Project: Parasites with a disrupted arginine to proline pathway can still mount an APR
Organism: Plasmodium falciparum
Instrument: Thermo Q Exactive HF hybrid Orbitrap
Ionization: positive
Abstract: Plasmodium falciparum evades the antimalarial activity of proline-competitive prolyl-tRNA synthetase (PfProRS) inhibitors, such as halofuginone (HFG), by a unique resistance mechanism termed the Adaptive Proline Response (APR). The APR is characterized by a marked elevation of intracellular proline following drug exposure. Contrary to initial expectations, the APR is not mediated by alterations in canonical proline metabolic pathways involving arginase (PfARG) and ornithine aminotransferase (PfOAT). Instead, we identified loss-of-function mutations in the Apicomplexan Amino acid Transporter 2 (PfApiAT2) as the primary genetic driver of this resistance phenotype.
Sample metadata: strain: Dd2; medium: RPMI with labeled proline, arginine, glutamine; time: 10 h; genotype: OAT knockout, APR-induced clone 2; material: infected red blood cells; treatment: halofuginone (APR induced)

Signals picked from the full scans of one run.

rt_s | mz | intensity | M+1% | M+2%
118 | 91.054 | 6.5e5 | - | -
118 | 540.536 | 3.8e5 | 40 | -
118 | 120.089 | 1.3e6 | - | -
118 | 158.027 | 1.2e6 | 8 | -
118 | 141.000 | 5.4e5 | - | -
119 | 118.065 | 7.4e5 | - | -
119 | 239.128 | 5.6e5 | 22 | -
119 | 107.086 | 1.5e6 | - | -
119 | 637.623 | 8.4e5 | 46 | -
119 | 163.075 | 7.6e5 | 16 | -
119 | 295.117 | 2.0e6 | 17 | -
119 | 397.200 | 1.8e6 | 26 | -
119 | 91.054 | 1.4e6 | 10 | -
119 | 103.801 | 1.2e6 | - | -
119 | 103.802 | 1.1e6 | - | -
119 | 488.300 | 9.1e5 | 44 | -
119 | 108.058 | 6.5e5 | - | -
119 | 108.059 | 6.3e5 | - | -
119 | 115.066 | 3.8e5 | - | -
119 | 275.258 | 3.7e5 | - | -
119 | 196.170 | 3.1e6 | - | -
120 | 100.076 | 2.8e6 | - | -
120 | 339.344 | 1.1e6 | - | -
120 | 133.065 | 7.1e5 | 12 | -
120 | 404.219 | 5.4e5 | - | -
120 | 244.190 | 5.4e5 | - | -
120 | 226.180 | 1.2e6 | 14 | -
120 | 383.326 | 4.9e5 | - | -
121 | 247.227 | 9.8e5 | 15 | -
121 | 123.081 | 9.5e5 | - | -
121 | 217.107 | 3.9e5 | - | -
122 | 197.173 | 5.1e5 | - | -
122 | 420.346 | 3.7e5 | - | -
122 | 432.250 | 8.5e5 | - | -
122 | 192.138 | 3.8e6 | 12 | -
122 | 196.170 | 3.3e6 | - | -
122 | 100.076 | 3.1e6 | - | -
122 | 443.206 | 4.6e5 | 27 | -
122 | 284.294 | 4.6e5 | - | -
122 | 390.313 | 3.8e5 | - | -
122 | 194.154 | 3.7e5 | - | -
122 | 352.232 | 3.7e5 | - | -
123 | 192.138 | 3.3e6 | 14 | -
123 | 158.154 | 5.8e5 | - | -
123 | 74.096 | 1.6e6 | - | -
123 | 280.022 | 4.4e5 | - | -
123 | 282.030 | 5.8e5 | - | -
124 | 195.088 | 1.7e6 | - | -
124 | 501.989 | 1.2e6 | - | -
124 | 266.000 | 7.2e5 | - | -
124 | 354.336 | 6.3e5 | - | -
124 | 446.217 | 3.7e6 | 28 | 4
124 | 429.190 | 3.2e6 | 29 | 3
124 | 237.992 | 1.8e6 | - | -
124 | 474.248 | 1.2e6 | 24 | -
124 | 123.081 | 1.1e6 | - | -
124 | 338.092 | 1.1e6 | 10 | -
124 | 283.050 | 1.1e6 | - | -
124 | 223.976 | 1.0e6 | - | -
124 | 256.118 | 5.9e5 | - | -
124 | 350.326 | 4.8e5 | 21 | -
124 | 718.617 | 4.6e5 | - | -
124 | 277.201 | 1.2e6 | 14 | -
124 | 249.206 | 1.2e6 | 15 | -
124 | 171.138 | 1.1e6 | 13 | -
124 | 294.227 | 1.0e6 | 13 | -
124 | 352.320 | 8.3e5 | - | -
124 | 228.232 | 7.6e5 | 16 | -
125 | 100.076 | 3.2e6 | - | -
125 | 319.284 | 4.6e5 | 21 | -
125 | 462.212 | 2.2e6 | 23 | -
125 | 445.185 | 1.9e6 | 25 | -
125 | 717.613 | 8.7e5 | - | -
125 | 307.247 | 4.7e5 | - | -
125 | 256.263 | 4.1e5 | - | -
125 | 225.148 | 7.7e5 | 21 | -
125 | 336.310 | 7.7e5 | - | -
125 | 322.295 | 5.4e5 | - | -
125 | 305.268 | 5.2e5 | - | -
125 | 75.737 | 5.0e5 | - | -
125 | 291.253 | 1.7e6 | 20 | -
125 | 308.279 | 1.6e6 | 17 | -
125 | 109.101 | 7.8e5 | - | -
125 | 703.296 | 4.1e5 | 38 | -
126 | 195.088 | 2.1e6 | 11 | -
126 | 233.175 | 7.4e5 | 16 | -
126 | 221.138 | 5.5e5 | - | -
126 | 183.113 | 5.4e5 | - | -
126 | 200.201 | 4.7e5 | - | -
126 | 209.154 | 3.9e5 | - | -
126 | 476.264 | 8.0e5 | 30 | -
126 | 293.195 | 7.8e5 | 16 | 23
126 | 235.154 | 7.4e5 | 16 | 34
126 | 279.180 | 6.8e5 | - | -
126 | 153.077 | 6.7e5 | - | -
126 | 235.190 | 6.5e5 | - | -
126 | 155.107 | 5.9e5 | - | -
126 | 336.326 | 5.7e5 | 19 | -
126 | 689.281 | 5.1e5 | 34 | -
126 | 380.336 | 4.6e5 | - | -
126 | 277.237 | 4.5e5 | - | -
126 | 394.352 | 4.1e5 | - | -
126 | 448.233 | 2.8e6 | 23 | -
126 | 255.113 | 2.8e6 | - | -
126 | 431.206 | 2.4e6 | 31 | -
126 | 279.093 | 2.4e6 | 18 | -
126 | 328.321 | 2.2e6 | 23 | -
126 | 315.134 | 2.2e6 | 20 | -
126 | 326.305 | 2.1e6 | 19 | -
126 | 183.078 | 2.0e6 | 6 | -
126 | 297.133 | 1.8e6 | 16 | -
126 | 172.170 | 1.4e6 | 12 | -
126 | 101.060 | 9.4e5 | - | -
126 | 377.170 | 8.3e5 | 19 | -
126 | 361.139 | 7.7e5 | 18 | -
126 | 375.155 | 6.7e5 | 22 | -
126 | 282.279 | 6.3e5 | 17 | -
126 | 345.144 | 6.3e5 | 22 | -
126 | 329.149 | 5.5e5 | - | -
126 | 166.086 | 5.3e5 | - | -
126 | 368.264 | 5.2e5 | - | -
126 | 133.065 | 5.0e5 | - | -
126 | 347.160 | 4.4e5 | - | -
126 | 391.149 | 4.4e5 | - | -
126 | 224.092 | 4.3e5 | - | -
126 | 267.159 | 4.1e5 | - | -
126 | 424.363 | 4.0e5 | - | -
126 | 137.096 | 4.0e5 | - | -
126 | 361.175 | 3.9e5 | - | -
126 | 139.075 | 3.9e5 | - | -
126 | 228.196 | 3.7e6 | 15 | -
126 | 300.289 | 3.4e6 | 19 | -
126 | 181.026 | 3.3e6 | 5 | -
126 | 301.118 | 3.1e6 | 18 | -
126 | 226.180 | 3.0e6 | 11 | -
126 | 244.191 | 2.4e6 | 14 | -
126 | 333.144 | 1.8e6 | 19 | -
126 | 198.053 | 1.7e6 | - | -
126 | 123.081 | 1.6e6 | - | -
126 | 97.065 | 8.8e5 | - | -
126 | 115.076 | 7.6e5 | - | -
126 | 183.102 | 7.3e5 | - | -
126 | 167.107 | 6.0e5 | - | -
126 | 141.091 | 6.0e5 | - | -
126 | 298.274 | 5.6e5 | 27 | -
126 | 89.060 | 5.4e5 | - | -
126 | 95.085 | 5.3e5 | - | -
126 | 251.164 | 5.3e5 | - | -
126 | 153.091 | 5.1e5 | - | -
126 | 121.101 | 5.0e5 | - | -
126 | 169.086 | 4.8e5 | - | -
126 | 212.092 | 4.8e5 | - | -
126 | 343.187 | 4.8e5 | - | -
126 | 178.086 | 4.1e5 | - | -
126 | 316.284 | 4.0e5 | - | -
126 | 195.138 | 3.7e5 | - | -
127 | 211.133 | 1.2e6 | 12 | -
127 | 107.070 | 8.9e5 | - | -
127 | 360.060 | 7.2e5 | - | -
127 | 601.519 | 6.8e5 | 51 | -
127 | 212.165 | 4.8e5 | - | -
127 | 217.107 | 4.7e5 | - | -
127 | 230.102 | 4.4e5 | - | -
127 | 599.503 | 4.1e5 | 37 | -
127 | 258.097 | 4.1e5 | - | -
127 | 149.931 | 2.1e6 | - | -
127 | 147.931 | 2.0e6 | - | -
127 | 207.159 | 1.5e6 | 12 | -
127 | 171.149 | 1.4e6 | 10 | -
127 | 603.535 | 9.4e5 | 47 | -
127 | 172.133 | 8.8e5 | - | -
127 | 313.273 | 6.5e5 | 22 | -
127 | 577.519 | 4.6e5 | 49 | -
127 | 229.143 | 4.4e5 | - | -
127 | 575.503 | 3.6e5 | 48 | -
127 | 190.957 | 1.9e6 | - | -
127 | 188.958 | 1.8e6 | - | -
127 | 673.695 | 6.0e5 | 74 | -
127 | 339.289 | 5.7e5 | 23 | -
127 | 369.351 | 4.8e5 | - | -
127 | 647.696 | 4.5e5 | 56 | -
128 | 647.194 | 5.4e5 | - | -
129 | 118.065 | 8.7e5 | 9 | -
129 | 158.027 | 1.9e6 | 5 | 4
129 | 141.000 | 7.1e5 | - | -
129 | 216.085 | 1.0e6 | 15 | -
129 | 728.169 | 1.4e6 | 39 | 25
129 | 166.097 | 4.0e5 | - | -
131 | 187.225 | 1.1e6 | - | -
131 | 501.054 | 4.0e5 | - | -
132 | 715.063 | 6.2e5 | - | -
132 | 338.050 | 1.3e6 | - | -
132 | 340.047 | 1.1e6 | - | -
132 | 446.053 | 8.9e5 | - | -
132 | 444.056 | 8.1e5 | - | -
132 | 713.066 | 7.7e5 | - | -
132 | 711.069 | 6.7e5 | - | -
132 | 177.044 | 5.2e5 | - | -
132 | 448.050 | 5.1e5 | - | -
132 | 179.041 | 4.9e5 | - | -
132 | 285.047 | 4.6e5 | - | -
132 | 497.060 | 3.9e5 | - | -
132 | 250.988 | 2.7e6 | - | -
132 | 336.053 | 7.4e5 | - | -
132 | 499.057 | 5.8e5 | - | -
132 | 342.044 | 4.4e5 | - | -
132 | 717.060 | 4.2e5 | - | -
133 | 181.026 | 7.2e5 | - | -
134 | 163.133 | 1.2e6 | - | -
135 | 196.170 | 2.9e6 | - | -
140 | 250.988 | 3.1e6 | - | -
140 | 265.003 | 2.0e6 | - | -
142 | 158.027 | 1.0e6 | - | -
143 | 196.170 | 3.3e6 | - | -
143 | 265.003 | 2.2e6 | - | -
143 | 100.076 | 3.3e6 | - | -
143 | 432.238 | 1.3e6 | 26 | -
143 | 119.086 | 3.8e5 | - | -
144 | 460.269 | 5.4e5 | - | -
144 | 196.170 | 3.1e6 | - | -
145 | 100.076 | 2.7e6 | - | -
146 | 158.027 | 9.4e5 | - | -
147 | 250.988 | 3.5e6 | 2 | -
147 | 196.170 | 3.4e6 | - | -
147 | 100.076 | 3.4e6 | 6 | -
148 | 195.088 | 2.5e6 | - | -
148 | 153.077 | 8.2e5 | - | -
150 | 195.088 | 3.2e6 | 10 | -
150 | 100.076 | 3.2e6 | - | -
150 | 153.077 | 1.1e6 | 7 | -
150 | 197.173 | 4.4e5 | - | -
150 | 448.233 | 3.9e5 | 26 | -
150 | 183.078 | 3.9e5 | - | -
151 | 199.181 | 9.4e5 | 13 | -
151 | 217.107 | 3.8e5 | - | -
151 | 300.289 | 2.0e6 | 18 | -
151 | 301.118 | 2.0e6 | 16 | -
151 | 125.091 | 1.7e6 | - | -
151 | 333.144 | 1.1e6 | 18 | -
151 | 328.320 | 1.0e6 | 23 | -
151 | 681.649 | 9.3e5 | 40 | 10
151 | 214.180 | 8.9e5 | 14 | -
151 | 315.133 | 8.4e5 | 18 | -
151 | 326.305 | 7.8e5 | 18 | -
151 | 172.170 | 7.1e5 | 9 | -
151 | 128.144 | 4.4e5 | - | -
151 | 377.170 | 4.2e5 | 21 | -
151 | 226.180 | 2.7e6 | 13 | -
151 | 244.190 | 2.3e6 | 16 | -
151 | 186.222 | 2.1e6 | - | -
151 | 102.128 | 2.0e6 | 7 | -
151 | 201.233 | 1.2e6 | - | -
151 | 211.133 | 8.0e5 | 12 | -
151 | 131.107 | 5.1e5 | 8 | -
151 | 229.143 | 4.2e5 | 14 | -
152 | 224.186 | 5.8e5 | 11 | -
152 | 73.065 | 4.2e5 | - | -
152 | 158.027 | 9.8e5 | - | -
153 | 250.988 | 2.8e6 | - | -
153 | 279.093 | 1.2e6 | 19 | -
155 | 199.189 | 5.5e5 | - | -
155 | 186.222 | 2.8e6 | - | -
155 | 196.170 | 3.1e6 | - | -
155 | 100.076 | 3.0e6 | - | -
156 | 171.149 | 1.5e6 | - | -
156 | 102.091 | 3.7e5 | 7 | -
157 | 100.076 | 3.1e6 | - | -
157 | 158.027 | 1.0e6 | - | -
157 | 172.133 | 9.4e5 | - | -
157 | 102.091 | 4.2e5 | - | -
158 | 125.091 | 1.6e6 | - | -
159 | 172.133 | 1.1e6 | 10 | -
159 | 186.222 | 3.0e6 | - | -
160 | 196.170 | 3.2e6 | - | -
161 | 100.076 | 2.9e6 | - | -
161 | 158.027 | 1.0e6 | - | -
162 | 195.088 | 2.0e6 | - | -
162 | 102.128 | 1.6e6 | - | -
162 | 199.189 | 5.8e5 | - | -
162 | 361.139 | 4.8e5 | - | -
163 | 100.076 | 3.1e6 | - | -
165 | 158.027 | 9.1e5 | - | -
166 | 186.222 | 3.2e6 | - | -
166 | 654.149 | 6.1e5 | - | -
167 | 153.077 | 6.3e5 | - | -
167 | 251.185 | 9.1e5 | - | -
167 | 179.128 | 7.2e5 | - | -
168 | 651.145 | 8.1e5 | - | -
168 | 652.153 | 2.0e6 | 36 | -
168 | 697.210 | 1.2e6 | 40 | -
168 | 614.180 | 1.0e6 | 34 | -
168 | 667.184 | 6.1e5 | - | -
168 | 674.134 | 4.1e5 | - | -
168 | 158.027 | 9.5e5 | - | -
168 | 193.144 | 5.0e5 | - | -
168 | 187.225 | 4.7e5 | - | -
168 | 100.076 | 3.2e6 | - | -
168 | 196.170 | 3.1e6 | 1 | -
169 | 194.154 | 3.6e5 | - | -
170 | 186.222 | 3.2e6 | - | -
170 | 158.027 | 9.7e5 | - | -
170 | 193.144 | 6.2e5 | - | -
170 | 158.027 | 8.8e5 | - | -
171 | 102.128 | 1.2e6 | - | -
171 | 179.128 | 7.8e5 | - | -
172 | 100.076 | 3.1e6 | - | -
172 | 196.170 | 2.9e6 | - | -
172 | 186.222 | 3.7e6 | - | -
172 | 179.128 | 8.9e5 | - | -
172 | 193.144 | 7.7e5 | - | -
173 | 158.027 | 1.1e6 | - | -
173 | 141.000 | 3.7e5 | - | -
173 | 158.027 | 8.9e5 | - | -
174 | 120.045 | 8.4e5 | - | -
174 | 179.128 | 8.3e5 | - | -
174 | 338.050 | 5.4e5 | - | -
174 | 195.088 | 1.7e6 | - | -
174 | 74.096 | 7.9e5 | - | -
174 | 340.047 | 4.4e5 | - | -
174 | 446.053 | 3.6e5 | - | -
174 | 309.227 | 5.3e5 | 19 | -
174 | 713.066 | 3.7e5 | - | -
175 | 118.065 | 4.7e5 | - | -
175 | 100.076 | 3.1e6 | - | -
175 | 267.097 | 2.3e6 | - | -
175 | 120.045 | 9.2e5 | - | -
176 | 158.027 | 8.4e5 | - | -
176 | 141.000 | 4.0e5 | - | -
176 | 100.076 | 3.1e6 | - | -
177 | 356.066 | 1.4e6 | - | -
177 | 120.045 | 9.3e5 | - | -
177 | 74.096 | 6.9e5 | - | -
178 | 158.027 | 1.1e6 | - | -
178 | 141.000 | 3.8e5 | - | -
178 | 186.222 | 3.8e6 | - | -
178 | 100.076 | 3.2e6 | - | -
179 | 196.170 | 3.1e6 | - | -
179 | 74.096 | 7.1e5 | - | -
179 | 199.189 | 5.6e5 | - | -
180 | 125.091 | 1.6e6 | - | -
180 | 118.065 | 4.9e5 | - | -
180 | 158.027 | 1.0e6 | - | -
181 | 196.170 | 2.9e6 | - | -
181 | 250.988 | 3.2e6 | - | -
181 | 127.050 | 4.0e5 | - | -
182 | 267.097 | 3.2e6 | - | -
182 | 195.088 | 2.0e6 | - | -
182 | 199.189 | 5.6e5 | - | -
182 | 74.060 | 5.9e5 | 5 | -
184 | 265.003 | 1.0e6 | - | -
184 | 267.097 | 3.1e6 | 14 | -
184 | 197.173 | 4.0e5 | - | -
185 | 250.988 | 3.0e6 | - | -
185 | 120.045 | 1.4e6 | 8 | -
187 | 192.052 | 1.7e6 | - | -
187 | 165.112 | 8.9e5 | - | -
187 | 347.123 | 4.8e5 | - | -
187 | 74.060 | 4.8e5 | - | -
187 | 267.097 | 2.7e6 | - | -
187 | 250.988 | 2.6e6 | - | -
188 | 158.027 | 9.5e5 | - | -
188 | 186.222 | 3.8e6 | - | -
188 | 195.088 | 1.7e6 | - | -
188 | 158.027 | 9.4e5 | - | -
189 | 196.170 | 2.8e6 | - | -
189 | 100.076 | 2.9e6 | - | -
189 | 100.076 | 3.1e6 | - | -
190 | 195.088 | 1.9e6 | - | -
190 | 192.052 | 1.7e6 | 8 | -
190 | 113.035 | 4.4e5 | 6 | -
190 | 100.076 | 3.0e6 | - | -
191 | 165.112 | 7.5e5 | - | -
192 | 102.128 | 9.9e5 | - | -
192 | 158.027 | 9.2e5 | - | -
192 | 118.065 | 4.6e5 | - | -
192 | 141.000 | 4.1e5 | - | -
192 | 196.170 | 3.1e6 | - | -
193 | 100.076 | 3.2e6 | - | -
194 | 195.088 | 1.7e6 | - | -
194 | 102.128 | 8.4e5 | - | -
194 | 74.352 | 7.6e5 | - | -
194 | 74.352 | 1.1e6 | - | -
194 | 697.210 | 9.2e5 | 38 | -
194 | 674.133 | 5.4e5 | - | -
195 | 196.170 | 2.9e6 | - | -
196 | 141.000 | 3.7e5 | - | -
196 | 158.027 | 1.0e6 | - | -
196 | 186.222 | 3.7e6 | - | -
196 | 667.184 | 2.4e6 | - | -
197 | 197.173 | 4.2e5 | 10 | -
197 | 125.090 | 1.6e6 | 3 | -
198 | 186.222 | 3.4e6 | - | -
198 | 195.088 | 1.5e6 | - | -
199 | 186.222 | 3.5e6 | - | -
199 | 100.076 | 2.9e6 | - | -
199 | 195.088 | 1.3e6 | - | -
199 | 118.065 | 4.7e5 | - | -
200 | 657.203 | 4.7e5 | 46 | -
200 | 198.185 | 3.8e6 | - | -
200 | 125.090 | 1.6e6 | - | -
